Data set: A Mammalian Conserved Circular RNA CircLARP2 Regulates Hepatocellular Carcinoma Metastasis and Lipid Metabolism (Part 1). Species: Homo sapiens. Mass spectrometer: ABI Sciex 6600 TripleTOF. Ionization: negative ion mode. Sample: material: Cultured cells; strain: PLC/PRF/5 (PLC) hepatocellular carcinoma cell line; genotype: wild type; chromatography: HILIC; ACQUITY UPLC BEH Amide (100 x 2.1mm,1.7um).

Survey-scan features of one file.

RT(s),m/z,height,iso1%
250,70.030,1.2e3,-
250,702.049,1.2e3,-
251,555.979,7.8e3,22
251,436.990,5.3e3,24
251,460.007,4.2e3,-
251,634.133,4.2e3,34
251,187.002,4.1e3,-
251,100.040,3.0e3,-
251,771.120,2.0e3,-
251,332.081,1.7e3,-
251,654.974,1.1e3,-
251,99.008,1.1e3,-
251,508.065,5.1e3,-
251,431.101,3.6e3,39
251,534.965,2.3e3,-
251,393.105,2.2e3,-
251,459.000,2.0e3,-
251,613.125,1.9e3,-
251,727.039,1.6e3,-
251,803.179,1.5e3,-
252,627.055,8.6e3,27
252,698.123,6.4e3,49
252,637.231,5.1e3,60
252,502.171,4.6e3,-
252,796.109,4.3e3,38
252,602.150,3.7e3,-
252,579.142,3.5e3,-
252,823.003,3.2e3,-
252,568.086,3.0e3,-
252,569.089,1.8e3,-
252,825.001,1.8e3,-
252,171.142,1.7e3,-
252,726.038,1.6e3,-
252,1020.963,1.2e3,-
252,552.007,1.1e3,-
253,258.074,9.7e3,-
253,359.121,9.6e3,-
253,146.045,6.5e3,-
253,470.111,4.7e3,27
253,931.169,4.1e3,-
253,737.214,3.2e3,-
253,894.090,2.6e3,-
253,288.051,2.5e3,-
253,569.165,2.4e3,-
253,737.139,2.3e3,48
253,965.159,2.1e3,-
253,730.984,2.0e3,-
253,835.113,2.0e3,-
253,606.039,1.9e3,-
253,764.043,1.7e3,-
253,864.097,1.7e3,-
253,555.078,1.5e3,-
253,532.074,1.4e3,-
253,677.111,1.3e3,-
253,735.212,9.6e3,-
253,468.186,9.3e3,-
253,129.686,6.9e3,-
253,666.142,6.9e3,-
253,764.117,6.9e3,-
253,212.092,6.0e3,-
253,833.192,4.9e3,49
253,399.106,4.3e3,-
253,639.158,3.2e3,-
253,470.183,1.9e3,-
253,310.150,1.9e3,-
253,408.046,1.7e3,-
253,825.017,1.7e3,-
253,594.995,1.6e3,-
253,962.063,1.5e3,-
253,499.089,1.3e3,-
253,632.955,1.2e3,-
253,595.921,1.2e3,-
254,496.087,9.2e3,-
254,860.098,8.0e3,-
254,958.078,5.9e3,28
254,204.020,5.0e3,-
254,888.996,5.0e3,-
254,725.030,4.2e3,-
254,399.973,3.7e3,-
254,206.016,3.6e3,-
254,186.999,3.5e3,-
254,401.971,3.2e3,-
254,398.115,2.8e3,-
254,88.041,2.4e3,-
254,793.016,2.4e3,-
254,497.956,2.1e3,-
254,1058.050,2.0e3,-
254,695.050,2.0e3,-
254,920.980,1.6e3,-
254,329.043,1.6e3,-
254,1024.913,1.6e3,-
254,764.975,1.5e3,-
254,802.054,1.4e3,-
254,675.939,1.3e3,-
254,704.029,1.2e3,-
254,863.098,1.2e3,-
254,1156.038,1.1e3,-
254,824.004,1.1e3,-
254,1057.044,1.0e3,-
255,659.905,3.4e3,-
